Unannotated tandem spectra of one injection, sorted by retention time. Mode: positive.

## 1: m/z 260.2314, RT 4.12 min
+++ (20 to 50%): [128.112 / 144.067 / 164.074 / 165.071 / 176.066 / 191.145 / 197.139 / 200.177 / 201.174 / 207.174 / 218.112 / 225.112 / 233.107]
++++ (over 50%): [199.169]

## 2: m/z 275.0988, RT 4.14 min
++++ (over 50%): [95.083 / 123.039 / 145.105 / 160.994 / 161.097 / 161.133 / 173.095 / 179.143 / 190.074 / 204.993 / 217.112 / 253.006 / 256.096 / 273.142]

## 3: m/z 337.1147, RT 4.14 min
+++ (20 to 50%): [114.970 / 137.062 / 230.118 / 266.145]
++++ (over 50%): [171.100 / 199.090 / 267.096 / 289.118 / 290.042 / 311.061 / 314.063 / 325.715 / 335.199 / 335.226]

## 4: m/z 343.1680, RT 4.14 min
++ (5 to 20%): [106.036 / 107.050 / 143.112 / 149.059 / 163.102 / 164.081 / 173.093 / 207.134 / 219.132 / 243.099 / 282.146 / 292.213]
+++ (20 to 50%): [105.033]
++++ (over 50%): [163.075]

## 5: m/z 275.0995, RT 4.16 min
+++ (20 to 50%): [109.103 / 117.071 / 135.119 / 137.130 / 151.115 / 161.128 / 195.910 / 200.093 / 209.150 / 217.159 / 231.181 / 259.164]
++++ (over 50%): [105.036 / 273.148]

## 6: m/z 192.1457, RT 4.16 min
++ (5 to 20%): [100.070 / 112.991 / 121.103 / 149.966 / 161.051 / 165.132 / 168.979 / 176.022]
+++ (20 to 50%): [91.052]
++++ (over 50%): [119.049]

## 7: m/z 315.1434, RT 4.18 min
++ (5 to 20%): [106.037 / 131.000 / 149.028 / 150.069 / 167.077 / 176.098 / 183.103 / 196.916 / 209.113 / 211.162 / 242.114 / 256.067]
+++ (20 to 50%): [105.034]
++++ (over 50%): [149.060]

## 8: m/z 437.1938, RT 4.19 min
++ (5 to 20%): [111.116 / 150.056 / 164.043 / 176.061 / 191.106 / 235.137 / 268.144 / 301.144 / 338.143]
+++ (20 to 50%): [317.136 / 378.161 / 435.234 / 435.272]
++++ (over 50%): [377.158]

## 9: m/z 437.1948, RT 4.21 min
++ (5 to 20%): [131.086 / 137.067 / 191.120 / 235.137 / 236.134 / 257.099 / 263.053 / 271.092 / 289.155 / 305.083 / 324.099]
+++ (20 to 50%): [378.158 / 435.268]
++++ (over 50%): [377.155]

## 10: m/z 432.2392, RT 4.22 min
++ (5 to 20%): [97.102 / 119.084 / 125.095 / 171.100 / 189.113 / 235.131 / 246.145 / 255.209 / 295.159]
+++ (20 to 50%): [397.223 / 416.235]
++++ (over 50%): [227.126 / 245.139 / 415.233]

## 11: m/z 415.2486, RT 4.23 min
++ (5 to 20%): [101.086 / 126.098 / 202.111 / 345.184 / 395.235 / 399.074]
+++ (20 to 50%): [97.100 / 189.113 / 261.108 / 397.218 / 398.228]
++++ (over 50%): [125.096 / 171.100 / 227.127]

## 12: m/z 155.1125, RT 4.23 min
+ (up to 5%): [96.053 / 96.090 / 113.055]
++ (5 to 20%): [93.071 / 95.047 / 95.085 / 97.067 / 99.045 / 119.086 / 137.055 / 138.098]
+++ (20 to 50%): [110.105 / 137.096]
++++ (over 50%): [109.101]

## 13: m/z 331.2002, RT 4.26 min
++ (5 to 20%): [123.079 / 132.101 / 150.064 / 163.079 / 209.084 / 277.168 / 297.216 / 309.090 / 313.066 / 314.267]
+++ (20 to 50%): [105.033 / 177.089 / 226.215]
++++ (over 50%): [149.059]

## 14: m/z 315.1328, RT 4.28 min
++ (5 to 20%): [106.036 / 107.049 / 120.082 / 141.126 / 150.062 / 153.089 / 158.116 / 219.179 / 253.139 / 262.119 / 275.123 / 284.150]
+++ (20 to 50%): [105.031]
++++ (over 50%): [149.059]

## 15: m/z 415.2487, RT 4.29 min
++ (5 to 20%): [163.107 / 175.109 / 190.118 / 228.135 / 241.169 / 253.145 / 256.093 / 261.108 / 380.253]
+++ (20 to 50%): [125.096 / 171.102 / 189.112 / 397.222]
++++ (over 50%): [227.127]

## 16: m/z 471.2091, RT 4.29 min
+++ (20 to 50%): [115.057 / 192.105 / 196.113 / 214.111 / 215.130 / 227.055 / 241.802 / 327.138 / 359.164 / 455.223]
++++ (over 50%): [209.047 / 233.079 / 245.069 / 261.106]

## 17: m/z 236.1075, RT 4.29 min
++ (5 to 20%): [121.040 / 137.095 / 146.993 / 171.029 / 194.114 / 196.033 / 201.044 / 213.117 / 221.156]
+++ (20 to 50%): [105.034 / 209.054 / 227.059 / 228.063]
++++ (over 50%): [163.076]

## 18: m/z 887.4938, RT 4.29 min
++ (5 to 20%): [123.078 / 142.067 / 149.103 / 219.129 / 231.081 / 331.688 / 414.731 / 457.227 / 458.206 / 492.940 / 712.960 / 743.210]
+++ (20 to 50%): [456.230]
++++ (over 50%): [455.224]

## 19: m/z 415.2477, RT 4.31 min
++++ (over 50%): [101.060 / 125.094 / 165.125 / 171.103 / 189.111 / 227.124 / 228.127 / 231.157 / 261.112 / 276.143 / 277.112 / 362.247 / 397.230 / 399.228]

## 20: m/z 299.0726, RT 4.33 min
++ (5 to 20%): [108.053 / 127.108 / 133.065 / 191.003 / 192.982 / 209.014 / 223.025 / 227.022 / 237.121 / 257.247 / 282.047 / 283.038]
+++ (20 to 50%): [281.048]
++++ (over 50%): [107.049]

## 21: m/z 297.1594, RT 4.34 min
++ (5 to 20%): [101.062 / 108.053 / 121.062 / 133.066 / 193.038 / 223.138 / 225.041 / 237.187 / 259.208 / 263.160 / 277.210 / 281.188]
+++ (20 to 50%): [257.250]
++++ (over 50%): [107.049]

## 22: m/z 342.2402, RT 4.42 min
+ (up to 5%): [123.079 / 172.102 / 221.190 / 267.196 / 284.264 / 298.167 / 335.177]
++ (5 to 20%): [164.077 / 171.102 / 249.185 / 250.186 / 324.219]
+++ (20 to 50%): [105.033]
++++ (over 50%): [163.077]

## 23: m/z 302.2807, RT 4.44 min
++ (5 to 20%): [165.167 / 183.175 / 200.197 / 236.236 / 237.240 / 259.108 / 261.111 / 264.227 / 265.235 / 282.053 / 284.257 / 300.069]
+++ (20 to 50%): [267.251]
++++ (over 50%): [266.247]

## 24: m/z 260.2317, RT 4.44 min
++ (5 to 20%): [101.943 / 109.101 / 128.984 / 155.147 / 165.065 / 190.996 / 201.173 / 211.073 / 227.166 / 240.080 / 243.216]
+++ (20 to 50%): [199.171 / 242.213]
++++ (over 50%): [106.087]

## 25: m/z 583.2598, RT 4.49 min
++++ (over 50%): [91.053 / 128.069 / 129.067 / 181.104 / 188.108 / 217.094 / 254.146 / 267.157 / 325.134 / 370.278 / 551.349 / 580.369 / 581.210 / 581.367]

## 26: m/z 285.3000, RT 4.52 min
+ (up to 5%): [225.141]
++ (5 to 20%): [102.945 / 111.120 / 121.102 / 133.083 / 135.102 / 159.115 / 235.085 / 239.129 / 257.137 / 261.241 / 265.176]
+++ (20 to 50%): [241.236]
++++ (over 50%): [240.232]

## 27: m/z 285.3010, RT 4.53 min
+ (up to 5%): [109.103 / 243.231]
+++ (20 to 50%): [241.234]
++++ (over 50%): [240.232]

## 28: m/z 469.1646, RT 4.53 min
+++ (20 to 50%): [107.087 / 139.083 / 150.095 / 162.098 / 235.130 / 245.075 / 245.137 / 278.199 / 327.001 / 401.445 / 460.274]
++++ (over 50%): [154.126 / 261.110 / 262.116]

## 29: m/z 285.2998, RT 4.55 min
++ (5 to 20%): [95.086 / 106.089 / 112.087 / 113.064 / 115.074 / 139.110 / 191.090 / 201.078 / 242.244 / 263.089 / 268.176 / 283.134]
+++ (20 to 50%): [241.235]
++++ (over 50%): [240.232]

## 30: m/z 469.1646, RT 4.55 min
+++ (20 to 50%): [115.057 / 121.040 / 160.994 / 161.095 / 167.103 / 255.994 / 396.125 / 435.136]
++++ (over 50%): [101.064 / 175.042 / 261.110 / 454.349 / 466.253 / 467.260]

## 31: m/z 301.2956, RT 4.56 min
+ (up to 5%): [254.229 / 257.890]
++ (5 to 20%): [113.062 / 237.107 / 241.235 / 254.253]
++++ (over 50%): [240.232]

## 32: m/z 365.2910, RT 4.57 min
+++ (20 to 50%): [149.065 / 166.092 / 209.113 / 225.882 / 243.099 / 264.225 / 321.085 / 349.698 / 362.757 / 363.704]
++++ (over 50%): [126.051 / 240.234 / 262.215 / 307.272]

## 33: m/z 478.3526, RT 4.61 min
++ (5 to 20%): [124.038 / 127.112 / 149.057 / 173.134 / 186.009 / 211.162 / 227.130 / 298.273 / 317.284 / 318.291 / 321.163 / 435.248 / 459.293]
++++ (over 50%): [316.284]

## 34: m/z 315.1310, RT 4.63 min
++ (5 to 20%): [107.046 / 139.074 / 145.107 / 151.064 / 209.122 / 227.061 / 245.059 / 256.844 / 260.133 / 261.170 / 312.089]
+++ (20 to 50%): [105.035 / 150.060]
++++ (over 50%): [149.059]

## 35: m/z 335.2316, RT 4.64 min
+++ (20 to 50%): [97.067 / 122.931 / 124.928 / 141.114 / 182.087 / 217.124 / 277.225 / 296.100]
++++ (over 50%): [106.041 / 149.062 / 150.065 / 243.059 / 261.222 / 317.291]

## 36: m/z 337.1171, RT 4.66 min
++ (5 to 20%): [114.106 / 116.075 / 145.059 / 195.048 / 206.096 / 213.082 / 224.137 / 225.162 / 293.216 / 301.175 / 313.207 / 335.031]
+++ (20 to 50%): [335.189]
++++ (over 50%): [335.217]

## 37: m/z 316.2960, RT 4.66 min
++ (5 to 20%): [101.955 / 137.081 / 137.099 / 149.016 / 149.142 / 183.119 / 214.218 / 245.067 / 258.117 / 279.208 / 280.264]
+++ (20 to 50%): [105.033 / 150.062]
++++ (over 50%): [149.059]

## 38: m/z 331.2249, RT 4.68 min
++ (5 to 20%): [99.043 / 125.094 / 141.093 / 150.063 / 171.098 / 178.996 / 256.169 / 279.141 / 279.197 / 287.164 / 298.153 / 311.069]
+++ (20 to 50%): [105.033]
++++ (over 50%): [149.059]

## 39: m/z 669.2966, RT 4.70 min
++++ (over 50%): [107.083 / 121.066 / 123.083 / 131.083 / 144.091 / 150.137 / 157.108 / 177.098 / 199.115 / 300.206 / 315.119 / 316.285 / 611.395 / 667.339]

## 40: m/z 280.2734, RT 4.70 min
++++ (over 50%): [97.090 / 136.126 / 161.135 / 162.144 / 167.149 / 183.143 / 204.069 / 233.186 / 244.219 / 250.253 / 258.111 / 263.098 / 263.247 / 278.723]

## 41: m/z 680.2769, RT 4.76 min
+ (up to 5%): [141.079 / 315.159 / 677.366]
++ (5 to 20%): [338.106 / 365.214 / 677.227 / 677.405]
+++ (20 to 50%): [366.137]
++++ (over 50%): [337.104 / 365.135]

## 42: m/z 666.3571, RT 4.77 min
+ (up to 5%): [101.059 / 527.255]
++ (5 to 20%): [111.043 / 113.059 / 127.075 / 156.076 / 173.080 / 217.108 / 261.129 / 651.310 / 652.316]
+++ (20 to 50%): [650.313]
++++ (over 50%): [155.070 / 649.306]

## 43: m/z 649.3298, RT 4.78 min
++ (5 to 20%): [101.059 / 127.073 / 137.059 / 281.178 / 327.987 / 338.112 / 606.280 / 607.280]
+++ (20 to 50%): [111.044 / 156.074 / 173.081 / 217.104]
++++ (over 50%): [155.070 / 337.102]

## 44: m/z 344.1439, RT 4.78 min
++ (5 to 20%): [149.103 / 155.070 / 163.031 / 183.105 / 251.080 / 252.085 / 254.242 / 273.063 / 291.072 / 311.221 / 322.672]
+++ (20 to 50%): [105.033 / 164.079]
++++ (over 50%): [163.076]

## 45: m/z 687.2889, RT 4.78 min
++++ (over 50%): [95.086 / 148.090 / 151.000 / 165.071 / 189.131 / 279.168 / 282.206 / 309.947 / 317.192 / 390.216 / 483.260 / 540.325 / 612.527 / 658.771]

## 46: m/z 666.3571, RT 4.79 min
++ (5 to 20%): [111.045 / 127.075 / 156.072 / 157.103 / 173.083 / 199.098 / 217.109 / 287.168 / 527.248 / 587.277 / 652.320]
+++ (20 to 50%): [650.308]
++++ (over 50%): [155.069 / 649.308]

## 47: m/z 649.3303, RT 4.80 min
++ (5 to 20%): [95.046 / 111.046 / 143.062 / 173.081 / 206.165 / 217.105 / 314.172 / 335.216 / 337.876 / 338.110 / 527.247 / 606.286]
+++ (20 to 50%): [155.071]
++++ (over 50%): [337.103]

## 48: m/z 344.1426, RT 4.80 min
++ (5 to 20%): [91.056 / 115.072 / 123.119 / 163.115 / 164.080 / 188.032 / 211.097 / 215.194 / 230.115 / 240.232 / 323.230 / 328.264]
++++ (over 50%): [105.033 / 163.076]

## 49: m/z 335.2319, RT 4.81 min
+++ (20 to 50%): [105.031 / 117.006 / 151.118 / 159.080 / 177.158 / 179.180 / 187.158 / 228.099 / 256.131 / 277.248 / 279.228]
++++ (over 50%): [149.060 / 150.063 / 333.200]

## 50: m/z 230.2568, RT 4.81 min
+++ (20 to 50%): [142.984 / 149.058 / 187.958 / 219.091]
++++ (over 50%): [105.034 / 145.925 / 163.133 / 178.096 / 191.109 / 217.118]

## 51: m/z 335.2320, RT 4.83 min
+++ (20 to 50%): [96.936 / 105.033 / 111.083 / 163.079 / 273.148 / 317.289 / 319.193 / 333.207]
++++ (over 50%): [109.101 / 149.059 / 150.064 / 177.131 / 241.193 / 316.284]

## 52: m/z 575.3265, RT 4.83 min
++ (5 to 20%): [214.116 / 262.117 / 335.222 / 521.277 / 558.297]
+++ (20 to 50%): [227.128 / 261.110 / 383.202 / 401.214 / 415.239 / 539.288 / 557.292]
++++ (over 50%): [337.104 / 365.136]

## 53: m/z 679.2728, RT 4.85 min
++ (5 to 20%): [149.093 / 189.094 / 317.114 / 345.192 / 365.194 / 367.146 / 452.269 / 460.155 / 528.056 / 677.403]
+++ (20 to 50%): [338.106 / 366.139]
++++ (over 50%): [337.106 / 365.138]

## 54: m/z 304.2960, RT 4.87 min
++ (5 to 20%): [113.061 / 122.084 / 136.121 / 155.103 / 177.086 / 191.105 / 245.149 / 253.196]
+++ (20 to 50%): [238.247 / 267.197 / 287.279]
++++ (over 50%): [256.264 / 268.264 / 286.273]

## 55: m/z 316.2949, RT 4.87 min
++ (5 to 20%): [91.059 / 95.086 / 105.066 / 106.037 / 179.140 / 184.102 / 205.190 / 245.221 / 261.042 / 298.276]
+++ (20 to 50%): [105.035 / 150.062 / 280.259]
++++ (over 50%): [149.060]

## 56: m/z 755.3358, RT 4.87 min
++++ (over 50%): [95.050 / 105.071 / 159.123 / 195.116 / 228.114 / 237.126 / 253.158 / 365.136 / 368.226 / 395.181 / 487.201 / 546.638 / 560.668 / 618.985]

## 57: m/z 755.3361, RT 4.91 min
++++ (over 50%): [127.077 / 155.086 / 170.103 / 173.093 / 195.117 / 211.067 / 241.113 / 253.164 / 347.311 / 351.150 / 365.143 / 425.252 / 559.952 / 705.457]

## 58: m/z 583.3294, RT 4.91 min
++++ (over 50%): [107.090 / 125.096 / 131.978 / 161.103 / 177.113 / 276.147 / 365.127 / 373.245 / 441.242 / 459.651 / 497.134 / 501.452 / 545.336 / 581.380]

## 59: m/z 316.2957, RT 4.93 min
++ (5 to 20%): [104.064 / 177.102 / 189.110 / 207.211 / 245.221 / 254.243 / 263.233 / 299.278]
+++ (20 to 50%): [105.035 / 150.061 / 281.272]
++++ (over 50%): [149.059 / 280.263 / 298.274]

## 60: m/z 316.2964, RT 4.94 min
++ (5 to 20%): [95.084 / 107.085 / 121.101 / 250.253 / 254.248 / 262.251 / 263.240]
+++ (20 to 50%): [105.033 / 150.063 / 281.268 / 299.275]
++++ (over 50%): [149.059 / 280.263 / 298.273]

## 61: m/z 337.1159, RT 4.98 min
+++ (20 to 50%): [105.032 / 157.103 / 165.097 / 181.037 / 227.175 / 244.111 / 288.145 / 292.138 / 294.089 / 297.145 / 300.130 / 319.146]
++++ (over 50%): [335.180 / 335.219]

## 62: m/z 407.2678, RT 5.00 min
+++ (20 to 50%): [154.119 / 195.079 / 209.153 / 237.126 / 297.241 / 319.189 / 333.102 / 348.224 / 362.245 / 365.134 / 383.186]
++++ (over 50%): [121.040 / 389.244 / 390.248]

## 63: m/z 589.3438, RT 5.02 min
++ (5 to 20%): [365.134 / 397.227 / 416.235 / 535.276]
+++ (20 to 50%): [213.113 / 227.128 / 383.208 / 402.219 / 553.301 / 554.304 / 571.312 / 572.313]
++++ (over 50%): [401.218 / 415.230]

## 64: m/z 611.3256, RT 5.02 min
++++ (over 50%): [95.081 / 157.083 / 162.103 / 163.069 / 167.108 / 181.160 / 217.065 / 247.931 / 255.130 / 295.119 / 329.660 / 443.077 / 577.362 / 609.334]

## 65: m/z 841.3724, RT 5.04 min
++++ (over 50%): [119.080 / 121.100 / 133.065 / 135.121 / 141.072 / 149.093 / 199.113 / 221.150 / 225.143 / 296.097 / 341.206 / 481.218 / 656.604 / 701.331]

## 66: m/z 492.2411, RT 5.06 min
++ (5 to 20%): [131.088 / 149.021 / 211.096 / 342.105 / 399.148 / 449.706 / 489.276]
+++ (20 to 50%): [105.034 / 117.090 / 150.065 / 265.107]
++++ (over 50%): [149.060 / 193.085 / 341.102]

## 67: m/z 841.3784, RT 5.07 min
+++ (20 to 50%): [95.050 / 129.072 / 181.097 / 340.199 / 522.520 / 598.724 / 612.650 / 614.847 / 839.340]
++++ (over 50%): [119.084 / 221.134 / 222.133 / 279.174 / 541.244]

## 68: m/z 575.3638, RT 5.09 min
++ (5 to 20%): [125.096 / 365.138 / 388.242 / 416.235 / 540.324 / 558.334]
+++ (20 to 50%): [227.128 / 245.137 / 337.103 / 539.320]
++++ (over 50%): [369.227 / 387.238 / 415.232 / 557.332]

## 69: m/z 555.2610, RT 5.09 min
++++ (over 50%): [99.049 / 107.083 / 117.068 / 125.101 / 145.105 / 199.093 / 227.123 / 237.233 / 330.130 / 351.248 / 365.237 / 399.230 / 495.219 / 539.341]

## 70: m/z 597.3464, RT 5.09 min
+++ (20 to 50%): [107.090 / 117.058 / 125.092 / 133.083 / 148.943 / 165.120 / 227.124 / 228.135 / 294.171 / 306.676 / 391.222 / 439.698 / 594.331]
++++ (over 50%): [595.348]

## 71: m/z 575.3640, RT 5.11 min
++ (5 to 20%): [228.130 / 245.138 / 338.105 / 365.138 / 397.222 / 540.322]
+++ (20 to 50%): [227.129 / 369.226 / 399.239 / 415.230 / 539.320]
++++ (over 50%): [337.102 / 387.239 / 557.330]

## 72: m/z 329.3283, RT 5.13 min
++ (5 to 20%): [95.046 / 105.069 / 107.083 / 121.104 / 155.104 / 215.028 / 241.076 / 248.088 / 270.271 / 278.219]
+++ (20 to 50%): [105.033 / 269.264]
++++ (over 50%): [149.060 / 268.263]

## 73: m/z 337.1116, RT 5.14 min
+++ (20 to 50%): [111.014 / 136.089 / 154.075 / 163.077 / 167.077 / 199.087 / 205.843 / 219.138 / 255.107 / 259.080 / 297.145 / 316.219 / 331.210]
++++ (over 50%): [335.222]

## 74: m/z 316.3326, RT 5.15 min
++ (5 to 20%): [118.084 / 162.040 / 214.079 / 214.148 / 217.088 / 252.280 / 267.161 / 269.258 / 282.274 / 300.294 / 314.327]
+++ (20 to 50%): [105.033 / 150.060]
++++ (over 50%): [149.060]

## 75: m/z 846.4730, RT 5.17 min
+ (up to 5%): [417.220]
++ (5 to 20%): [107.086 / 281.139 / 433.241 / 438.195]
+++ (20 to 50%): [119.086 / 135.080 / 416.216 / 432.239]
++++ (over 50%): [415.211 / 437.194]

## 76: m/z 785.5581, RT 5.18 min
++ (5 to 20%): [141.093 / 212.111 / 212.151 / 273.987 / 365.135 / 415.214 / 471.302 / 528.330 / 712.089]
+++ (20 to 50%): [269.264 / 372.333 / 437.181]
++++ (over 50%): [268.263 / 371.325]

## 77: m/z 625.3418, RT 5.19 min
++ (5 to 20%): [125.096 / 279.168 / 335.219 / 415.238 / 416.236 / 437.217 / 622.338 / 622.998 / 623.269]
+++ (20 to 50%): [227.129 / 310.237 / 337.237 / 338.105]
++++ (over 50%): [337.105]

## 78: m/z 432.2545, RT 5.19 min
++ (5 to 20%): [111.049 / 136.089 / 170.030 / 261.119 / 276.199 / 299.184 / 316.212 / 321.142 / 414.314]
+++ (20 to 50%): [135.081 / 281.137 / 416.219]
++++ (over 50%): [119.085 / 415.212]

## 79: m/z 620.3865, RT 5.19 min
++ (5 to 20%): [171.100 / 365.137 / 398.230]
+++ (20 to 50%): [227.129 / 335.226 / 337.104 / 397.222 / 416.236 / 567.314 / 568.313 / 586.331 / 603.337]
++++ (over 50%): [415.232 / 585.330]

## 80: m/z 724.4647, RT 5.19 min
+ (up to 5%): [109.063 / 419.099 / 576.311]
++ (5 to 20%): [114.104 / 131.082 / 164.081 / 209.130 / 355.172 / 410.221 / 439.198 / 537.279 / 553.675]
+++ (20 to 50%): [438.191]
++++ (over 50%): [437.193]

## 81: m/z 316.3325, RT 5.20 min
++ (5 to 20%): [106.037 / 106.086 / 119.021 / 155.038 / 224.125 / 225.198 / 237.095 / 238.008 / 243.207 / 270.280 / 294.054]
+++ (20 to 50%): [105.033 / 150.063]
++++ (over 50%): [149.060]

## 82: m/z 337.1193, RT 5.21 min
++ (5 to 20%): [95.083 / 96.088 / 109.068 / 117.071 / 149.132 / 159.118 / 163.072 / 207.137 / 235.107 / 257.070 / 268.127 / 317.194 / 319.224]
++++ (over 50%): [335.220]

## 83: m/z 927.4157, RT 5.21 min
+++ (20 to 50%): [192.091 / 319.935 / 365.208 / 602.964]
++++ (over 50%): [141.069 / 145.102 / 181.102 / 235.140 / 517.351 / 567.264 / 687.288 / 742.284 / 923.014 / 924.005]

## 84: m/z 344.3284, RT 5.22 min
+ (up to 5%): [106.038 / 280.287 / 290.287]
++ (5 to 20%): [164.079 / 225.222 / 276.264 / 278.284 / 326.306]
+++ (20 to 50%): [105.033 / 309.297]
++++ (over 50%): [163.075 / 308.294]

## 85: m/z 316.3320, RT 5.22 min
++ (5 to 20%): [105.034 / 106.051 / 106.087 / 121.104 / 149.096 / 150.063 / 151.149 / 202.895 / 247.099 / 265.264 / 274.158 / 281.205 / 289.098]
++++ (over 50%): [149.060]

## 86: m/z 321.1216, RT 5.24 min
++++ (over 50%): [91.053 / 120.089 / 128.060 / 133.064 / 161.058 / 170.077 / 171.082 / 176.084 / 185.099 / 230.131 / 243.102 / 267.148 / 272.160 / 299.115]

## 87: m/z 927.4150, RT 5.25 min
+++ (20 to 50%): [105.069 / 247.137 / 247.934 / 332.699 / 365.214 / 447.218 / 567.254 / 687.300 / 789.988 / 807.333]
++++ (over 50%): [568.258 / 627.275 / 923.008 / 924.003]

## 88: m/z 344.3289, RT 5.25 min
++ (5 to 20%): [111.114 / 121.102 / 130.052 / 133.102 / 143.069 / 164.077 / 195.129 / 237.224 / 308.297 / 324.260 / 326.171 / 328.192]
++++ (over 50%): [105.033 / 163.076]

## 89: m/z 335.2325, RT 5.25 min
++++ (over 50%): [105.036 / 106.039 / 116.057 / 117.071 / 140.119 / 141.022 / 150.061 / 152.070 / 174.994 / 195.096 / 220.096 / 279.158 / 303.065 / 333.191]

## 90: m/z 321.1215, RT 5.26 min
++++ (over 50%): [107.088 / 111.043 / 158.071 / 165.086 / 175.152 / 176.077 / 177.092 / 197.014 / 221.153 / 230.109 / 267.139 / 285.193 / 309.667 / 319.194]

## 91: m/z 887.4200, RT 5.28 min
++++ (over 50%): [111.041 / 116.995 / 122.033 / 155.068 / 167.106 / 173.135 / 213.085 / 326.186 / 409.090 / 483.220 / 525.229 / 680.373 / 884.430 / 884.518]

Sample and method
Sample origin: Homo sapiens
MS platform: maXis
Sample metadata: material: skin swab
Project: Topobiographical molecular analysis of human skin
